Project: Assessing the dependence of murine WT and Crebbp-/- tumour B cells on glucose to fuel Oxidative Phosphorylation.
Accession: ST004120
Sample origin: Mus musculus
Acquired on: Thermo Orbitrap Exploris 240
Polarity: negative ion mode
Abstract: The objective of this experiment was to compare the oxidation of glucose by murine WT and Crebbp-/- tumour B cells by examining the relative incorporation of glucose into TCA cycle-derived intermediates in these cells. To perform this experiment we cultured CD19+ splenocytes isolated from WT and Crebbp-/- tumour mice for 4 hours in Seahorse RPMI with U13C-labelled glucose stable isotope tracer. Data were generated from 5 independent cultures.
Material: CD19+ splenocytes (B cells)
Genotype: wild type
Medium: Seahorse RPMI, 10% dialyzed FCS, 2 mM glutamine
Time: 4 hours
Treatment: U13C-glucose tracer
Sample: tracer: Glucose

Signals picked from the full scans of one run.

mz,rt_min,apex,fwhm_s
85.172,1.27,1.3e5,19
891.569,1.27,1.2e5,10
263.129,1.27,1.2e5,7
773.534,1.29,6.4e5,17
749.532,1.29,4.4e5,16
269.212,1.29,2.3e5,12
770.507,1.29,2.2e5,13
313.239,1.29,1.4e5,11
353.200,1.29,1.3e5,5
878.592,1.29,1.2e5,21
326.234,1.29,1.2e5,5
466.308,1.29,1.2e5,9
337.206,1.29,1.1e5,4
241.072,1.29,1.0e5,6
90.951,1.29,1.0e5,5
742.540,1.30,6.7e5,17
297.153,1.30,5.1e5,10
271.228,1.30,4.9e5,11
339.200,1.30,4.7e5,12
847.590,1.30,4.0e5,19
585.510,1.30,3.0e5,9
293.180,1.30,3.0e5,10
641.573,1.30,2.7e5,10
447.134,1.30,2.4e5,10
339.327,1.30,2.4e5,16
855.594,1.30,2.4e5,17
724.520,1.30,2.3e5,10
279.233,1.30,2.2e5,15
280.953,1.30,2.1e5,6
794.506,1.30,2.1e5,11
797.534,1.30,1.7e5,14
536.505,1.30,1.6e5,13
77.477,1.30,1.5e5,12
239.129,1.30,1.5e5,11
824.584,1.30,1.4e5,20
829.579,1.30,1.3e5,17
277.145,1.30,1.2e5,7
655.148,1.30,1.1e5,6
283.032,1.30,1.0e5,10
93.618,1.30,7.1e4,9
165.041,1.32,6.2e5,9
871.590,1.32,5.7e5,17
714.508,1.32,5.2e5,18
311.099,1.32,4.7e5,13
168.989,1.32,4.5e5,6
299.259,1.32,4.3e5,15
212.979,1.32,4.2e5,5
613.541,1.32,4.1e5,10
313.079,1.32,3.9e5,13
269.140,1.32,3.4e5,6
418.317,1.32,3.0e5,15
373.045,1.32,2.7e5,11
840.540,1.32,2.5e5,13
741.521,1.32,2.2e5,15
195.070,1.32,2.1e5,8
226.929,1.32,1.9e5,15
247.137,1.32,1.6e5,16
206.163,1.32,1.6e5,17
740.610,1.32,1.5e5,5
720.497,1.32,1.4e5,11
736.493,1.32,1.3e5,9
817.543,1.32,1.2e5,13
684.262,1.32,1.2e5,11
240.144,1.32,9.9e4,7
80.280,1.32,9.7e4,13
199.170,1.33,6.6e5,9
139.007,1.33,6.1e5,29
774.544,1.33,4.7e5,19
256.229,1.33,4.2e5,15
371.280,1.33,3.3e5,9
712.578,1.33,2.7e5,10
136.991,1.33,2.0e5,30
401.088,1.33,1.9e5,6
307.166,1.33,1.8e5,25
429.195,1.33,1.7e5,16
700.529,1.33,1.6e5,16
892.570,1.33,1.5e5,12
688.493,1.33,1.0e5,10
726.545,1.33,8.3e4,10
845.571,1.35,4.8e5,18
806.592,1.35,4.1e5,20
400.307,1.35,3.8e5,5
401.308,1.35,2.5e5,16
356.281,1.35,1.9e5,7
71.067,1.35,1.7e5,7
298.157,1.35,1.2e5,10
314.140,1.35,1.0e5,8
739.512,1.37,6.9e5,16
171.139,1.37,4.8e5,10
741.606,1.37,4.6e5,15
417.322,1.37,4.6e5,13
823.581,1.37,3.9e5,17
297.280,1.37,2.6e5,15
293.175,1.37,2.3e5,12
145.051,1.37,2.1e5,13
181.054,1.37,2.0e5,7
751.460,1.37,1.9e5,6
280.127,1.37,1.9e5,13
384.312,1.37,1.9e5,9
373.277,1.37,1.8e5,16
552.273,1.37,1.7e5,9
421.309,1.37,1.6e5,15
796.556,1.37,1.2e5,18
223.028,1.38,6.5e5,16
389.291,1.38,5.8e5,13
685.543,1.38,5.7e5,15
297.244,1.38,5.4e5,15
401.291,1.38,5.4e5,11
743.543,1.38,2.9e5,19
431.338,1.38,2.7e5,12
165.058,1.38,2.1e5,21
716.524,1.38,2.1e5,20
401.327,1.38,2.0e5,13
751.627,1.38,2.0e5,7
769.550,1.38,1.9e5,23
524.299,1.38,1.7e5,9
237.080,1.38,1.6e5,7
315.254,1.38,1.6e5,14
218.986,1.38,1.5e5,12
141.092,1.38,1.1e5,16
285.207,1.38,1.1e5,11
846.588,1.40,7.1e5,20
390.286,1.40,2.9e5,15
375.275,1.40,2.8e5,9
372.275,1.40,2.8e5,11
70.816,1.40,2.7e5,15
77.285,1.40,2.7e5,11
240.059,1.40,2.6e5,9
816.539,1.40,2.5e5,15
599.320,1.40,2.3e5,9
80.400,1.40,2.0e5,5
779.491,1.40,2.0e5,9
852.576,1.40,1.9e5,12
871.654,1.40,1.8e5,15
528.273,1.40,1.7e5,10
223.063,1.40,1.7e5,8
778.560,1.40,1.4e5,16
461.160,1.40,1.3e5,28
77.397,1.40,1.3e5,11
161.046,1.40,1.1e5,6
183.139,1.40,1.1e5,23
211.134,1.40,1.1e5,11
197.155,1.40,1.1e5,13
210.012,1.40,1.0e5,17
82.961,1.40,1.0e5,9
765.568,1.40,9.5e4,9
80.511,1.40,7.6e4,7
403.306,1.41,5.6e5,14
854.592,1.41,4.9e5,16
253.218,1.41,3.7e5,28
255.178,1.41,3.6e5,11
283.247,1.41,2.7e5,16
386.182,1.41,2.6e5,16
385.178,1.41,2.5e5,6
233.155,1.41,2.4e5,5
797.565,1.41,2.4e5,17
226.931,1.41,2.1e5,13
242.221,1.41,2.1e5,14
457.226,1.41,2.1e5,16
286.275,1.41,2.0e5,6
828.576,1.41,2.0e5,20
872.596,1.41,2.0e5,16
684.547,1.41,1.9e5,15
804.576,1.41,1.9e5,16
115.040,1.41,1.9e5,45
500.278,1.41,1.7e5,9
382.206,1.41,1.6e5,22
340.330,1.41,1.3e5,6
377.307,1.41,1.3e5,16
74.171,1.41,1.3e5,12
241.056,1.41,1.2e5,10
217.144,1.41,1.1e5,5
219.103,1.41,1.1e5,11
189.140,1.41,9.5e4,16
471.313,1.41,9.4e4,16
482.254,1.43,3.8e5,8
283.280,1.43,2.9e5,11
464.314,1.43,2.6e5,8
328.156,1.43,2.1e5,19
420.297,1.43,2.0e5,12
199.134,1.43,1.3e5,10
224.056,1.43,1.3e5,9
381.241,1.43,9.8e4,9
355.168,1.43,9.6e4,5
763.561,1.44,4.9e5,17
255.247,1.44,4.4e5,16
255.216,1.44,4.1e5,15
270.252,1.44,4.0e5,15
373.296,1.44,2.5e5,16
373.260,1.44,2.3e5,14
807.595,1.44,2.2e5,19
162.982,1.44,1.4e5,17
239.096,1.44,1.4e5,11
145.963,1.44,1.0e5,7
146.025,1.44,9.0e4,61
166.040,1.46,2.5e5,8
223.065,1.46,1.6e5,7
208.098,1.46,1.4e5,10
872.658,1.46,9.9e4,8
330.171,1.46,8.6e4,11
